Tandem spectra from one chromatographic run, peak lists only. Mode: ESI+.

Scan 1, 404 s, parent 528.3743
<pre>
89.058 | 66,
131.067 | 29,
133.085 | 69,
177.113 | 22,
227.203 | 23,
232.130 | 26,
243.149 | 28,
255.232 | 999,
256.235 | 168,
327.202 | 20,
509.405 | 30,
510.396 | 22,
519.859 | 29,
522.338 | 26,
522.846 | 24,
525.288 | 41,
526.428 | 35
</pre>

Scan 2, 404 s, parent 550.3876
<pre>
89.059 | 151,
119.083 | 25,
133.084 | 223,
134.088 | 37,
171.138 | 31,
175.095 | 40,
177.111 | 81,
188.109 | 54,
211.202 | 27,
222.140 | 35,
227.200 | 466,
231.213 | 100,
243.157 | 24,
249.183 | 39,
253.217 | 43,
255.232 | 999,
256.233 | 160,
257.247 | 27,
271.198 | 26,
274.177 | 26,
325.271 | 38,
357.756 | 30,
387.314 | 33,
404.207 | 25,
415.262 | 25,
433.263 | 26,
471.295 | 67,
520.336 | 30,
541.881 | 67,
542.368 | 33,
544.354 | 104,
548.352 | 35,
550.394 | 45
</pre>

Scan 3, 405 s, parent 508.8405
<pre>
89.059 | 117,
133.085 | 120,
177.111 | 63,
188.104 | 24,
227.203 | 68,
255.155 | 23,
255.232 | 999,
256.234 | 228,
257.240 | 29,
500.330 | 39,
500.828 | 22,
506.360 | 28,
507.293 | 44,
508.839 | 40
</pre>

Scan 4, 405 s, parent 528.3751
<pre>
89.059 | 65,
133.085 | 108,
177.111 | 51,
210.115 | 24,
211.204 | 36,
221.137 | 30,
227.198 | 42,
254.140 | 21,
255.232 | 999,
256.236 | 149,
276.155 | 21,
406.241 | 20,
509.400 | 29,
519.859 | 37,
520.362 | 33,
520.858 | 21,
522.336 | 53,
528.378 | 24
</pre>

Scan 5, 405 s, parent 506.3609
<pre>
89.059 | 57,
133.083 | 100,
188.105 | 20,
211.202 | 26,
221.133 | 21,
227.200 | 57,
255.231 | 999,
256.236 | 133,
377.212 | 25,
500.331 | 35,
506.361 | 27
</pre>

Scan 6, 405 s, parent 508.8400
<pre>
89.059 | 89,
95.084 | 22,
133.085 | 110,
166.090 | 35,
177.112 | 52,
188.104 | 30,
211.205 | 42,
221.139 | 27,
227.200 | 185,
228.203 | 32,
232.127 | 23,
255.232 | 999,
256.234 | 171,
257.240 | 21,
498.354 | 24,
500.325 | 81,
500.825 | 40,
507.292 | 23,
508.839 | 57
</pre>

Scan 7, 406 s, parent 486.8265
<pre>
89.059 | 68,
133.085 | 117,
177.113 | 61,
211.206 | 58,
255.231 | 999,
256.236 | 222,
257.240 | 50,
373.212 | 25,
478.312 | 25,
485.311 | 79
</pre>

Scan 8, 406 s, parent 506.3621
<pre>
89.059 | 120,
133.084 | 77,
144.074 | 20,
177.112 | 40,
188.102 | 23,
210.116 | 31,
211.207 | 25,
227.199 | 100,
255.187 | 27,
255.231 | 999,
256.235 | 212,
392.753 | 22,
497.853 | 49,
500.323 | 29
</pre>

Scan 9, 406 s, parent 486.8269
<pre>
89.058 | 73,
133.084 | 51,
177.110 | 49,
188.102 | 31,
210.116 | 25,
211.206 | 62,
255.187 | 29,
255.232 | 999,
256.234 | 194,
475.838 | 25,
478.315 | 47,
478.813 | 20,
485.303 | 24
</pre>

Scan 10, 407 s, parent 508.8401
<pre>
89.059 | 109,
133.085 | 104,
177.108 | 27,
188.104 | 28,
227.200 | 418,
228.205 | 92,
255.231 | 999,
256.234 | 160,
257.236 | 22,
500.326 | 45,
500.829 | 31,
501.325 | 21,
507.296 | 37,
508.845 | 29
</pre>

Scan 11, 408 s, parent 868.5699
<pre>
89.059 | 15,
133.084 | 13,
255.232 | 76,
256.235 | 81,
257.239 | 24,
639.355 | 17,
864.617 | 77,
865.622 | 36,
868.571 | 999
</pre>

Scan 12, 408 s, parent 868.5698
<pre>
133.085 | 15,
255.232 | 85,
256.234 | 86,
257.239 | 25,
639.352 | 21,
864.619 | 86,
865.620 | 41,
868.570 | 999
</pre>

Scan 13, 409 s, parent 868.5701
<pre>
255.231 | 84,
256.234 | 87,
257.238 | 19,
639.358 | 17,
864.613 | 81,
865.619 | 37,
868.570 | 999
</pre>

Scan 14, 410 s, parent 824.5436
<pre>
133.084 | 14,
255.232 | 72,
256.235 | 57,
257.239 | 29,
595.330 | 18,
820.589 | 68,
821.597 | 27,
824.545 | 999
</pre>

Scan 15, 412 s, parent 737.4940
<pre>
735.487 | 999,
737.494 | 103
</pre>

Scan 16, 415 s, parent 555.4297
<pre>
89.059 | 25,
133.085 | 27,
255.232 | 999,
256.235 | 183,
537.401 | 165,
538.404 | 60,
555.430 | 71
</pre>

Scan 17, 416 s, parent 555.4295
<pre>
89.058 | 23,
133.085 | 33,
255.232 | 999,
256.235 | 172,
537.400 | 239,
538.403 | 71,
555.429 | 104
</pre>

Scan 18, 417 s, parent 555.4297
<pre>
89.059 | 22,
133.085 | 33,
255.231 | 999,
256.235 | 172,
537.401 | 169,
538.405 | 47,
555.430 | 63
</pre>

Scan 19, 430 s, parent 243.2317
<pre>
85.101 | 438,
86.098 | 215,
95.081 | 231,
102.052 | 215,
113.129 | 297,
142.091 | 198,
183.177 | 314,
185.148 | 231,
220.884 | 190,
243.230 | 999
</pre>

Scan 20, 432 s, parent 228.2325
<pre>
81.068 | 40,
95.085 | 40,
116.977 | 49,
130.123 | 54,
165.158 | 84,
186.182 | 32,
190.074 | 41,
210.220 | 41,
228.234 | 999
</pre>

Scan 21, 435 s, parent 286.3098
<pre>
81.069 | 76,
85.096 | 76,
137.128 | 52,
139.118 | 105,
149.130 | 70,
204.125 | 61,
215.179 | 76,
225.219 | 58,
243.230 | 67,
245.236 | 50,
261.252 | 96,
262.245 | 52,
268.303 | 73,
284.342 | 175,
286.307 | 999
</pre>

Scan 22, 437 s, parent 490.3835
<pre>
89.061 | 374,
102.064 | 268,
113.098 | 211,
133.085 | 999,
135.119 | 252,
140.074 | 235,
161.139 | 227,
171.110 | 219,
175.132 | 211,
178.089 | 276,
183.125 | 471,
192.069 | 219,
199.108 | 252,
201.156 | 227,
205.106 | 268,
206.125 | 235,
207.134 | 252,
207.176 | 235,
233.183 | 479,
233.228 | 366,
255.227 | 292,
264.241 | 244,
265.169 | 235,
269.288 | 325,
279.230 | 252,
293.222 | 577,
297.233 | 284,
309.269 | 301,
362.358 | 268,
371.228 | 252,
377.266 | 244,
438.342 | 244,
465.347 | 333,
473.364 | 617,
475.371 | 227,
487.324 | 780
</pre>

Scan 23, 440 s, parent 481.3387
<pre>
81.067 | 23,
87.043 | 98,
89.059 | 222,
90.063 | 29,
95.088 | 23,
102.069 | 24,
109.102 | 29,
131.071 | 21,
133.084 | 253,
155.098 | 23,
175.094 | 23,
177.111 | 173,
199.127 | 57,
221.136 | 29,
227.209 | 26,
243.151 | 30,
283.261 | 999,
284.265 | 254,
465.374 | 23,
479.337 | 146
</pre>

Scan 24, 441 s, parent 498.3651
<pre>
85.101 | 21,
89.058 | 84,
109.101 | 20,
133.087 | 67,
177.112 | 30,
188.103 | 46,
239.235 | 58,
283.262 | 999,
284.267 | 188,
285.270 | 20,
479.390 | 20,
492.327 | 51,
492.835 | 28
</pre>

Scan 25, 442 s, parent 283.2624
<pre>
85.102 | 66,
86.066 | 72,
98.105 | 92,
109.099 | 66,
121.094 | 69,
127.074 | 83,
127.106 | 78,
131.083 | 98,
154.134 | 72,
165.099 | 63,
172.145 | 95,
193.160 | 86,
195.163 | 81,
197.192 | 72,
207.172 | 63,
240.271 | 51,
243.242 | 60,
246.224 | 66,
247.239 | 72,
259.871 | 57,
263.240 | 110,
264.239 | 122,
283.264 | 999
</pre>

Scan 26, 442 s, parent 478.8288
<pre>
89.059 | 97,
95.084 | 39,
133.085 | 169,
146.092 | 20,
177.113 | 101,
221.142 | 32,
239.233 | 100,
265.162 | 27,
283.263 | 999,
284.266 | 173,
285.269 | 24
</pre>

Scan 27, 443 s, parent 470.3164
<pre>
81.071 | 34,
85.099 | 31,
89.059 | 124,
109.100 | 24,
123.116 | 23,
133.087 | 76,
177.106 | 29,
210.118 | 43,
221.138 | 26,
221.229 | 31,
239.238 | 72,
283.262 | 999,
284.265 | 264,
285.266 | 41,
309.203 | 22,
333.202 | 21,
350.312 | 20,
377.207 | 21,
470.322 | 29
</pre>

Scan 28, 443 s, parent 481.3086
<pre>
87.043 | 22,
89.059 | 92,
133.085 | 102,
166.090 | 18,
177.111 | 55,
188.102 | 20,
210.117 | 17,
221.133 | 22,
239.236 | 46,
283.263 | 712,
284.266 | 173,
285.273 | 20,
470.317 | 24,
478.297 | 16,
478.831 | 20,
479.339 | 28,
481.308 | 999
</pre>

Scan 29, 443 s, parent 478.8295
<pre>
87.042 | 20,
89.059 | 91,
109.102 | 43,
123.120 | 23,
133.086 | 93,
166.089 | 23,
177.111 | 66,
232.130 | 26,
239.234 | 64,
283.263 | 999,
284.267 | 204,
377.214 | 26,
470.316 | 75,
470.822 | 26
</pre>

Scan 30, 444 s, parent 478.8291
<pre>
81.069 | 26,
87.044 | 25,
89.058 | 72,
133.085 | 167,
137.134 | 22,
166.088 | 61,
177.114 | 51,
219.121 | 23,
221.136 | 29,
227.201 | 27,
239.238 | 92,
254.144 | 30,
255.230 | 33,
276.156 | 32,
283.262 | 999,
284.265 | 183,
470.315 | 56,
470.818 | 21
</pre>

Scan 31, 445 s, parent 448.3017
<pre>
86.100 | 39,
89.058 | 223,
95.083 | 70,
98.982 | 92,
99.115 | 41,
110.018 | 35,
116.995 | 36,
125.094 | 54,
127.958 | 38,
131.086 | 36,
133.086 | 202,
165.091 | 36,
166.088 | 45,
169.117 | 44,
177.114 | 163,
207.052 | 42,
210.116 | 52,
239.235 | 74,
254.151 | 58,
281.146 | 39,
282.125 | 41,
283.263 | 999,
284.267 | 224,
328.176 | 58,
329.692 | 67,
397.250 | 44,
422.288 | 48,
445.310 | 44,
446.250 | 35
</pre>

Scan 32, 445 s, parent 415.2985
<pre>
80.056 | 40,
83.080 | 37,
87.043 | 40,
89.057 | 321,
97.099 | 65,
99.116 | 39,
109.098 | 50,
111.116 | 107,
125.130 | 43,
131.073 | 70,
133.085 | 372,
140.072 | 43,
155.098 | 85,
177.090 | 56,
177.112 | 129,
191.039 | 45,
208.176 | 45,
221.135 | 82,
235.986 | 53,
239.235 | 76,
240.244 | 42,
243.148 | 43,
265.166 | 81,
283.226 | 92,
283.260 | 999,
283.999 | 43,
284.269 | 147,
285.277 | 56,
295.265 | 42,
296.190 | 59,
322.123 | 42,
335.326 | 39,
355.067 | 39,
412.769 | 105,
413.248 | 90,
413.320 | 96
</pre>

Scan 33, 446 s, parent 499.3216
<pre>
89.060 | 80,
93.068 | 29,
123.115 | 25,
124.079 | 32,
125.097 | 52,
129.066 | 23,
133.081 | 53,
136.119 | 24,
152.056 | 33,
161.094 | 29,
167.093 | 22,
177.119 | 31,
189.168 | 31,
199.166 | 32,
205.201 | 46,
227.199 | 46,
254.147 | 28,
259.244 | 25,
261.247 | 23,
283.263 | 194,
301.218 | 26,
303.178 | 28,
366.224 | 39,
373.716 | 37,
375.218 | 25,
381.305 | 23,
410.192 | 23,
437.245 | 29,
442.306 | 25,
457.297 | 28,
479.304 | 25,
492.841 | 23,
496.373 | 32,
497.256 | 39,
497.349 | 73,
499.325 | 999
</pre>

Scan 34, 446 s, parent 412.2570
<pre>
102.069 | 91,
116.079 | 65,
118.073 | 57,
133.048 | 81,
133.085 | 109,
135.123 | 75,
137.130 | 38,
151.095 | 36,
151.156 | 54,
152.855 | 61,
161.071 | 79,
177.114 | 61,
189.163 | 50,
196.086 | 67,
201.109 | 34,
201.168 | 40,
205.091 | 54,
205.112 | 42,
207.056 | 50,
227.100 | 87,
233.073 | 57,
239.237 | 75,
251.075 | 61,
265.160 | 55,
274.228 | 55,
277.100 | 40,
283.259 | 248,
284.262 | 119,
285.271 | 87,
298.277 | 46,
309.177 | 61,
353.221 | 77,
385.326 | 52,
393.351 | 65,
410.486 | 40,
412.259 | 999
</pre>

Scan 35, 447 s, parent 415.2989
<pre>
85.095 | 99,
89.060 | 495,
95.018 | 80,
95.082 | 156,
109.097 | 102,
113.131 | 83,
119.086 | 105,
129.056 | 77,
133.084 | 447,
135.075 | 70,
139.149 | 96,
149.099 | 96,
150.057 | 86,
151.078 | 67,
159.853 | 105,
175.098 | 77,
177.117 | 121,
178.107 | 102,
199.121 | 80,
221.145 | 160,
221.223 | 57,
237.137 | 57,
239.236 | 83,
240.121 | 137,
275.722 | 80,
283.262 | 999,
284.272 | 370,
322.126 | 70,
346.204 | 128,
353.218 | 86,
355.274 | 115,
394.676 | 121,
412.242 | 96,
412.760 | 252,
413.757 | 211
</pre>

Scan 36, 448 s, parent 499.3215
<pre>
87.041 | 54,
88.044 | 37,
89.059 | 51,
93.073 | 41,
102.067 | 65,
123.113 | 41,
124.081 | 52,
133.083 | 46,
135.119 | 44,
137.128 | 51,
141.038 | 46,
163.151 | 42,
170.128 | 59,
177.111 | 34,
177.164 | 34,
188.156 | 65,
199.124 | 47,
227.202 | 47,
241.182 | 37,
251.075 | 37,
256.241 | 60,
257.239 | 44,
261.264 | 41,
283.269 | 99,
307.260 | 52,
310.281 | 67,
327.271 | 37,
345.285 | 73,
383.331 | 36,
441.313 | 36,
453.919 | 52,
475.398 | 36,
481.364 | 44,
492.315 | 70,
497.353 | 124,
499.325 | 999
</pre>

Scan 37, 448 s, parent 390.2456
<pre>
89.068 | 69,
109.099 | 55,
130.045 | 72,
145.018 | 62,
161.066 | 67,
164.028 | 49,
197.094 | 58,
205.038 | 53,
207.060 | 60,
251.075 | 92,
283.265 | 148,
284.277 | 51,
288.046 | 44,
293.245 | 53,
301.256 | 55,
302.192 | 60,
315.991 | 49,
346.224 | 79,
380.799 | 49,
390.248 | 999
</pre>

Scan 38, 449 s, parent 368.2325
<pre>
83.084 | 89,
86.093 | 57,
87.046 | 99,
89.060 | 57,
93.066 | 83,
95.084 | 80,
135.109 | 159,
147.117 | 99,
152.058 | 99,
153.071 | 102,
163.022 | 57,
170.097 | 92,
174.067 | 118,
196.084 | 105,
207.053 | 95,
218.102 | 102,
219.220 | 92,
233.080 | 89,
251.074 | 70,
277.091 | 73,
283.268 | 223,
296.324 | 89,
321.129 | 92,
324.208 | 83,
333.234 | 51,
346.219 | 185,
349.195 | 99,
351.289 | 95,
366.310 | 105,
366.361 | 80,
368.230 | 999
</pre>

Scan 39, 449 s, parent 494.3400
<pre>
97.062 | 51,
97.096 | 49,
102.064 | 63,
105.016 | 64,
111.080 | 59,
124.083 | 58,
133.085 | 217,
146.093 | 103,
150.097 | 47,
155.098 | 85,
161.142 | 46,
164.100 | 75,
166.093 | 95,
174.132 | 53,
177.110 | 122,
187.149 | 54,
201.164 | 54,
202.167 | 51,
207.125 | 59,
219.169 | 54,
227.209 | 71,
250.224 | 51,
250.260 | 51,
255.225 | 97,
256.226 | 61,
283.264 | 999,
284.262 | 312,
287.193 | 46,
309.281 | 573,
310.272 | 80,
311.264 | 54,
331.232 | 49,
391.754 | 47,
455.335 | 49,
475.366 | 47,
491.335 | 54
</pre>

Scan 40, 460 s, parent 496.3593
<pre>
89.058 | 41,
117.091 | 24,
133.085 | 35,
177.111 | 67,
195.001 | 24,
210.120 | 20,
283.262 | 999,
284.268 | 179,
285.275 | 20,
373.220 | 20,
477.382 | 104,
478.391 | 48,
485.334 | 32,
494.571 | 32
</pre>

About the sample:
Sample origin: Homo sapiens
Mass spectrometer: maXis
Study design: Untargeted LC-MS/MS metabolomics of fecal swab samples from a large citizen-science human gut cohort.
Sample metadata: clinical group: healthy; material: feces; extract: 90% ethanol, resuspended in 50% methanol
Study: AmericanGut3K dataset
